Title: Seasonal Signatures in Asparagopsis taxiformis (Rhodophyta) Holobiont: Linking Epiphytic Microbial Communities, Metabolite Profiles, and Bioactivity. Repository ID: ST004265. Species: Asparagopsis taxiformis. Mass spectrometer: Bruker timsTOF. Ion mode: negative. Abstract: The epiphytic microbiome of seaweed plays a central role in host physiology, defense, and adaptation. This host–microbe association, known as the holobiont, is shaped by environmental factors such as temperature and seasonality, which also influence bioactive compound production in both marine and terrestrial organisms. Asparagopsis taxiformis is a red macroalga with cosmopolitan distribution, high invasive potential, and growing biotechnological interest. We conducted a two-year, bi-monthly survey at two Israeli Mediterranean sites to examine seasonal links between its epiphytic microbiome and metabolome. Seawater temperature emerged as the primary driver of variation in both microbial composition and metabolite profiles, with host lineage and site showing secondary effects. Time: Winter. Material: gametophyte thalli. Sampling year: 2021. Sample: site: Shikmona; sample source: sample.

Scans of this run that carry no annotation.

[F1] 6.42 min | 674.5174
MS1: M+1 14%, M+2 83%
strong (>30%): 159.8329 204.9132 514.6815 418.7268

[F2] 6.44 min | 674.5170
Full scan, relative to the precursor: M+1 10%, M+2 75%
strong (>30%): 300.8147 512.6842 513.6692 182.8280 514.6785 629.8307 674.5198

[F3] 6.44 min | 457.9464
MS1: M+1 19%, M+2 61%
strong (>30%): 126.9061

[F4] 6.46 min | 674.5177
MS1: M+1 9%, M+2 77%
strong (>30%): 159.8354 514.6788 116.9276 516.6746 498.6509 496.6583 250.8340 512.6892 458.7497 416.7271 259.8990

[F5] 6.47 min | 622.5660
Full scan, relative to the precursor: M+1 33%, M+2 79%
strong (>30%): 292.8911 290.8938 126.9035 551.5806 291.8987 622.5687 549.5784
medium (5-30%): 541.6298

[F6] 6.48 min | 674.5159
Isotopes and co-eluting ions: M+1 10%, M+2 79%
strong (>30%): 498.6524 514.6823 159.8350 296.8174 416.7199 116.9290 257.9005 298.8249 459.7555

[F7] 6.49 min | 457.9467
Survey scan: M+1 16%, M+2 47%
strong (>30%): 294.9080

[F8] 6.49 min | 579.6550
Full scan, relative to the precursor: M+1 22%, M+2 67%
strong (>30%): 126.9057 420.1476

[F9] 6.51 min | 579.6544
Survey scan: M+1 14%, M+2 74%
strong (>30%): 114.9830

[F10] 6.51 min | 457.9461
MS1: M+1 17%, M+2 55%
strong (>30%): 294.8988 126.9043 400.8687

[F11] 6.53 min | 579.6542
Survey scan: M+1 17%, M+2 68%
strong (>30%): 261.7946

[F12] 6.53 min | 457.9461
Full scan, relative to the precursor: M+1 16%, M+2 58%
strong (>30%): 277.1864

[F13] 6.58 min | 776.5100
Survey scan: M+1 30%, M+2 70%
strong (>30%): 558.6708 560.6671 556.6735 392.7401 390.7448
medium (5-30%): 559.6720 389.7495 557.6774 164.9192 126.9055 399.7434 480.6601 774.5079 776.5120 398.7312 355.8385 400.7305 555.6724 391.7506

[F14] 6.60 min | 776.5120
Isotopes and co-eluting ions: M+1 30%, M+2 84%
strong (>30%): 558.6707 390.7442 560.6687 557.6776
medium (5-30%): 559.6732 556.6711 392.7434 476.7493 388.7483 391.7480 166.9189 477.7596 394.7437 397.7402 776.5165 126.9022 478.7403

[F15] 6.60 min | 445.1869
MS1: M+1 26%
strong (>30%): 331.1511

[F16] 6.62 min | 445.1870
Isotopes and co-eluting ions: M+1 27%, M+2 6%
strong (>30%): 331.1505

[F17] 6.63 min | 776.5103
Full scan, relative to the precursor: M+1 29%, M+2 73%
strong (>30%): 558.6697 556.6738 560.6689
medium (5-30%): 390.7452 392.7446 557.6734 559.6761 555.6714 774.5172 388.7479 389.7450 164.9196 394.7426 559.0597 776.5021

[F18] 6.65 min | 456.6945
strong (>30%): 291.8316 312.9162

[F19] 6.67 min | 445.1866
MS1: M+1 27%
strong (>30%): 298.1541

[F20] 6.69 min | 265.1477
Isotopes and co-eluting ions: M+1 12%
strong (>30%): 265.1516 204.9157

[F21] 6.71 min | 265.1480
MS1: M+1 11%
strong (>30%): 265.1497

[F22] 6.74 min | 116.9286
strong (>30%): 116.9284

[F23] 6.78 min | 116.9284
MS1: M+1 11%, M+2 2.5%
strong (>30%): 116.9279 100.9246

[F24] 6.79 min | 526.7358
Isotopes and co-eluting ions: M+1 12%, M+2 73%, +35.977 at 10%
strong (>30%): 126.9049
medium (5-30%): 183.1751

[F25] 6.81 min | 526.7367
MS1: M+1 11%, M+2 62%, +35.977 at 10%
strong (>30%): 126.9042
medium (5-30%): 160.8393 274.8177

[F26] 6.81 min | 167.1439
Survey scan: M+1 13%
strong (>30%): 122.9670

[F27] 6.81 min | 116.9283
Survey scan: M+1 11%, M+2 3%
strong (>30%): 116.9287 100.9253

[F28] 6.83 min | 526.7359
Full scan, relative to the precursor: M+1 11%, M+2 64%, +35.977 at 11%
strong (>30%): 126.9046
medium (5-30%): 399.7498 458.7766

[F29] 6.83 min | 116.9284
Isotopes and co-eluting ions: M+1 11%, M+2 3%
strong (>30%): 116.9274 100.9247

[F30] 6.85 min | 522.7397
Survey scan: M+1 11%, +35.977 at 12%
strong (>30%): 126.9043 121.0306

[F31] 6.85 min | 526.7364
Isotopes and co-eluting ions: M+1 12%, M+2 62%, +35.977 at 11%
strong (>30%): 126.9041
medium (5-30%): 116.9280

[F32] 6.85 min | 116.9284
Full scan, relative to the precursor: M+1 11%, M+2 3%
strong (>30%): 100.9256 116.9300

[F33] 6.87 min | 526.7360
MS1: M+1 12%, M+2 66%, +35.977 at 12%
strong (>30%): 126.9051
medium (5-30%): 295.8298

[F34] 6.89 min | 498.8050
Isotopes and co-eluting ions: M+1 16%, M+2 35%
strong (>30%): 336.9579 376.8900 400.8682

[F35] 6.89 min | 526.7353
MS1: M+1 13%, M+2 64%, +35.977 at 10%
strong (>30%): 126.9020 448.7963

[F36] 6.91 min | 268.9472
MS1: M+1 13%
strong (>30%): 126.9058
medium (5-30%): 268.9444

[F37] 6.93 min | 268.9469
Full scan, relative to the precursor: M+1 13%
strong (>30%): 126.9052
medium (5-30%): 268.9494

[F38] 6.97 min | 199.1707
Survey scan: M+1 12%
strong (>30%): 199.1710

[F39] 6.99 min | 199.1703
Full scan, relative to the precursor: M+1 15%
strong (>30%): 199.1709

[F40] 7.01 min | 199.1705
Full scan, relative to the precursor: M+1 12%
strong (>30%): 199.1703

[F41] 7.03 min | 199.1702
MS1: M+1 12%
strong (>30%): 199.1700
medium (5-30%): 181.1614

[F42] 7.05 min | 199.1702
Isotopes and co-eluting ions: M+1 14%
strong (>30%): 199.1700

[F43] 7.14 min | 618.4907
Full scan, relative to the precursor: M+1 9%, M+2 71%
strong (>30%): 347.2277

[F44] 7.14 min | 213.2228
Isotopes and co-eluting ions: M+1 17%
strong (>30%): 210.1915

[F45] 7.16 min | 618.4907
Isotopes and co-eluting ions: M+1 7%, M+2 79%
strong (>30%): 214.8331

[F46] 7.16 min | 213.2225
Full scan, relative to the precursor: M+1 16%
strong (>30%): 154.9449

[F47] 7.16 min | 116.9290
strong (>30%): 116.9289

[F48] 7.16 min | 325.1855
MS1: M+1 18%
strong (>30%): 325.1848
medium (5-30%): 208.1784

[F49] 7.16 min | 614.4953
strong (>30%): 126.9065 301.8385 218.8323

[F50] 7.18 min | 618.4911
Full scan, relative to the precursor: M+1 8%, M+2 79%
strong (>30%): 116.9274

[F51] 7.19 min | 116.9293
strong (>30%): 116.9291

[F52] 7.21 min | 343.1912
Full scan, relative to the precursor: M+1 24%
strong (>30%): 343.1918

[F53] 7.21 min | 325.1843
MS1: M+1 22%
strong (>30%): 325.1842
medium (5-30%): 183.0119

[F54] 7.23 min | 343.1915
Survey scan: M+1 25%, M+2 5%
strong (>30%): 343.1921
weak (<5%): 135.0304

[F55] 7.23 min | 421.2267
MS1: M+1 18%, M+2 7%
strong (>30%): 421.2253

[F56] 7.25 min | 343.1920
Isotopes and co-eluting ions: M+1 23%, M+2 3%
strong (>30%): 343.1916

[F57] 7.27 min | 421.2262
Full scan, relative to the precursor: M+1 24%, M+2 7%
strong (>30%): 421.2259

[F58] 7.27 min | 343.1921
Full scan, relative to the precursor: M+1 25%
strong (>30%): 343.1924

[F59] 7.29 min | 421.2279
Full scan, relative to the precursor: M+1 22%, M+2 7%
strong (>30%): 421.2162

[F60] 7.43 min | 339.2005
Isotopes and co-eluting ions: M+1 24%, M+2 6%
strong (>30%): 339.2022
medium (5-30%): 126.9063

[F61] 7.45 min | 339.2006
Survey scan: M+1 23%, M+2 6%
strong (>30%): 339.1994
medium (5-30%): 126.9058

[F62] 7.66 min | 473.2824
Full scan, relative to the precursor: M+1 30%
strong (>30%): 473.2814
medium (5-30%): 473.3883 473.1818

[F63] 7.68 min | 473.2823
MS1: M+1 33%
strong (>30%): 473.2829
medium (5-30%): 473.3904
